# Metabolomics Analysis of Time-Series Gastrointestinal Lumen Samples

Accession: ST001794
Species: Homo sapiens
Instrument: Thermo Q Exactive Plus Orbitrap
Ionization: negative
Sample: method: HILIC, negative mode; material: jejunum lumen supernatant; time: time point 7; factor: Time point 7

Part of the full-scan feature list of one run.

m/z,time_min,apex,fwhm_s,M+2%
344.145,8.88,2.3e5,3,-
323.130,8.88,2.1e5,3,-
490.177,8.88,1.8e5,3,-
132.059,8.88,1.3e5,3,-
105.073,8.89,5.3e5,3,-
128.034,8.89,4.6e5,3,-
130.046,8.89,2.6e5,3,-
129.018,8.89,2.5e5,3,-
321.118,8.89,2.1e5,3,-
320.111,8.89,1.3e5,3,-
318.099,8.90,2.7e5,3,-
286.973,8.90,1.3e5,4,-
403.182,8.90,1.2e5,3,-
315.080,8.90,9.3e4,3,-
340.081,8.90,8.1e4,3,-
129.018,8.91,3.2e5,2,-
358.063,8.91,7.9e4,3,-
374.156,8.92,9.1e4,3,-
131.081,8.93,1.4e5,1,-
89.023,8.93,3.7e5,5,-
105.018,8.93,2.7e5,3,-
100.932,8.95,2.0e5,3,-
286.188,8.95,8.6e4,4,-
133.013,8.95,5.7e5,2,-
131.081,8.95,4.4e5,2,-
129.018,8.95,3.5e5,5,-
354.090,8.95,2.1e5,4,-
145.060,8.95,1.8e5,3,-
355.135,8.95,1.5e5,2,-
85.028,8.95,1.3e5,20,-
242.075,8.95,9.7e4,3,-
149.044,8.96,4.0e5,14,-
161.044,8.96,3.6e5,14,-
116.927,8.96,3.4e5,7,-
553.225,8.96,2.1e5,3,-
87.007,8.96,1.7e5,14,-
61.987,8.96,1.6e5,9,-
205.034,8.96,1.6e5,44,-
263.076,8.96,1.4e5,5,-
135.028,8.96,1.2e5,9,-
